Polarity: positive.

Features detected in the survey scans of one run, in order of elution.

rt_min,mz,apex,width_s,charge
2.00,247.127,3.0e1,3,-
2.00,237.088,1.5e1,3,-
2.00,175.112,1.4e1,4,-
2.00,219.137,3.8e1,3,-
2.01,128.951,3.4e1,11,-
2.01,322.084,2.4e1,3,-
2.04,116.071,3.3e1,4,-
2.05,133.105,7.4e1,4,-
2.05,284.103,7.0e1,3,-
2.05,288.197,3.4e1,4,-
2.06,143.957,1.2e1,5,-
2.08,136.069,1.6e1,3,-
2.13,113.963,3.9e1,24,-
2.14,184.059,1.5e1,4,-
2.15,307.071,2.1e1,3,-
2.16,230.161,1.3e1,5,-
2.17,128.950,3.3e1,3,-
2.18,261.144,6.0e1,3,-
2.18,478.106,3.6e1,3,-
2.18,526.744,1.4e1,3,-
2.19,112.959,1.7e1,8,-
2.19,145.047,1.5e1,4,-
2.21,221.091,1.6e1,3,-
2.22,114.974,1.6e1,4,-
2.27,177.101,1.6e1,3,-
2.27,296.128,3.2e1,4,-
2.27,151.094,2.3e1,4,-
2.30,540.130,1.7e1,2,-
2.31,111.021,1.8e1,6,-
2.31,140.047,1.4e1,4,-
2.32,189.126,4.3e1,3,-
2.32,117.938,1.7e1,3,-
2.33,356.022,1.2e1,5,-
2.34,283.128,5.5e1,3,-
2.35,117.932,1.2e1,5,-
2.36,120.079,1.3e1,3,-
2.37,139.035,2.2e1,4,-
2.37,112.955,1.3e1,4,-
2.38,112.960,1.3e1,6,-
2.38,217.158,4.5e1,3,-
2.39,186.960,2.4e1,8,-
2.39,376.171,1.3e1,6,-
2.41,350.088,2.7e1,3,-
2.41,215.137,2.1e1,6,-
2.43,321.090,3.1e1,3,-
2.43,336.052,2.7e1,3,-
2.43,121.086,2.3e1,3,-
2.44,114.973,1.5e1,5,-
2.45,128.950,5.3e1,14,-
2.47,111.982,1.3e1,3,-
2.49,128.953,4.5e1,9,-
2.49,141.957,3.5e1,5,-
2.50,116.067,1.3e1,4,-
2.50,159.967,1.2e1,5,-
2.51,215.129,1.5e1,4,-
2.52,219.965,4.3e1,2,-
2.54,111.016,1.3e1,8,-
2.55,131.052,4.3e1,4,-
2.55,145.929,1.7e1,7,-
2.55,168.090,2.0e1,3,-
2.57,145.924,1.3e1,4,-
2.60,362.191,1.2e1,2,-
2.61,338.107,2.6e1,6,-
2.62,434.156,4.8e1,5,-
2.63,221.084,1.7e1,5,-
2.65,169.048,4.6e1,3,-
2.66,370.002,5.0e1,4,-
2.66,137.023,2.9e1,3,-
2.67,195.121,3.8e1,4,-
2.67,382.172,2.4e1,4,-
2.68,433.192,3.0e1,4,-
2.71,233.150,2.1e1,2,-
2.71,111.018,2.1e1,13,-
2.72,202.106,3.7e1,4,-
2.73,130.967,5.7e1,102,-
2.74,173.127,3.4e1,2,-
2.74,281.147,3.4e1,3,-
2.76,186.960,3.0e1,6,-
2.76,158.078,1.2e1,6,-
2.78,404.151,5.9e1,3,-
2.78,308.092,3.8e1,4,-
2.78,243.137,2.4e1,5,-
2.78,526.026,1.3e1,4,-
2.79,243.132,3.0e1,4,-
2.79,157.132,2.5e1,3,-
2.79,516.232,2.4e1,6,-
2.80,158.083,1.3e1,3,-
2.83,114.970,1.7e1,8,-
2.86,130.969,4.4e1,5,-
2.86,254.090,3.3e1,3,-
2.87,132.108,1.9e1,3,-
2.87,231.973,1.3e1,5,-
2.87,143.119,1.2e1,3,-
2.89,186.954,2.7e1,6,-
2.91,231.169,4.6e1,4,-
2.91,114.073,1.2e1,2,-
2.93,141.960,3.9e1,29,-
2.94,243.134,4.5e1,3,-
2.95,314.189,3.4e1,4,-
2.97,229.158,2.5e1,6,-
2.97,145.932,1.6e1,4,-
3.03,158.004,1.4e1,4,-
3.04,298.098,7.6e1,4,-
3.04,145.927,1.2e1,5,-
3.04,261.132,2.9e1,4,-
3.05,186.961,3.2e1,6,-
3.05,117.934,1.5e1,4,-
3.11,229.154,6.9e1,7,-
3.12,757.178,4.7e1,4,-
3.13,379.128,1.4e1,3,-
3.15,886.230,2.5e1,4,-
3.15,111.979,1.6e1,5,-
3.15,113.964,5.5e1,60,-
3.20,206.104,4.9e1,3,-
3.20,146.060,3.6e1,4,-
3.20,192.068,2.7e1,3,-
3.21,112.016,1.8e1,5,-
3.23,353.080,6.6e1,4,-
3.24,267.131,4.3e1,3,-
3.26,237.126,3.7e1,4,-
3.26,145.927,1.3e1,6,-
3.26,128.952,4.7e1,35,-
3.26,157.998,1.5e1,7,-
3.26,111.983,1.3e1,7,-
3.28,332.181,1.2e1,4,-
3.29,141.959,4.7e1,21,-
3.30,359.227,7.5e1,3,-
3.34,186.958,3.4e1,16,-
3.35,232.171,2.4e1,3,-
3.37,263.144,2.8e1,4,-
3.37,730.163,2.1e1,3,-
3.37,573.244,2.0e1,2,-
3.37,113.963,5.3e1,17,-
3.39,599.154,3.3e1,3,-
3.40,389.238,3.2e1,4,-
3.40,600.150,1.5e1,7,-
3.42,556.242,1.6e1,4,-
3.44,449.162,2.3e1,3,-
3.44,503.206,1.9e1,3,-
3.48,113.965,5.3e1,24,-
3.48,197.077,1.3e1,2,-
3.51,611.154,5.3e1,5,1
3.51,278.194,1.3e1,4,-
3.56,117.091,4.2e1,3,-
3.56,127.074,3.1e1,4,-
3.56,595.302,2.1e1,3,-
3.57,377.177,1.4e1,5,-
3.58,186.961,3.0e1,7,-
3.59,111.984,1.5e1,4,-
3.61,608.117,4.1e1,3,-
3.62,1161.290,6.0e1,3,-
3.62,603.131,5.7e1,3,-
3.62,579.132,4.6e1,4,-
3.62,607.595,2.6e1,3,-
3.62,427.154,2.0e1,4,-
3.64,128.954,4.4e1,4,-
3.64,368.119,2.3e1,3,-
3.65,436.168,7.4e1,5,-
3.66,437.177,2.1e1,5,-
3.67,727.208,3.1e1,4,-
3.67,178.062,1.8e1,4,-
3.69,186.958,2.6e1,3,-
3.70,773.194,3.6e1,3,-
3.70,111.019,3.6e1,18,-
3.71,616.244,3.1e1,4,-
3.72,383.150,1.4e1,2,-
3.73,128.951,4.8e1,27,-
3.75,667.843,3.5e1,4,-
3.75,668.353,2.5e1,5,-
3.75,112.960,1.8e1,5,-
3.77,408.179,6.0e1,2,-
3.77,452.171,1.5e1,3,-
3.80,634.057,6.9e1,8,-
3.80,681.071,5.9e1,3,-
3.80,1795.357,5.5e1,3,1
3.80,609.119,4.6e1,5,-
3.80,604.145,3.8e1,3,-
3.81,680.059,5.5e1,4,-
3.81,635.073,5.2e1,7,-
3.81,1183.266,5.1e1,3,-
3.81,1739.418,2.1e1,2,-
3.81,924.637,1.9e1,4,-
3.81,1199.222,1.2e1,3,-
3.81,680.074,5.6e1,5,-
3.81,581.396,3.1e1,5,-
3.81,318.201,1.9e1,4,-
3.81,1185.268,1.7e1,2,-
3.83,629.133,2.7e1,4,-
3.83,112.015,1.2e1,7,-
3.84,727.204,6.2e1,3,-
3.86,408.174,6.3e1,4,-
3.86,302.199,1.7e1,4,-
3.86,111.980,1.4e1,7,-
3.87,627.065,1.2e1,3,-
3.88,600.117,3.4e1,3,-
3.89,593.104,1.6e1,6,-
3.90,587.134,7.5e1,3,1
3.90,341.139,4.1e1,4,-
3.90,592.108,3.1e1,3,-
3.90,330.555,1.7e1,3,-
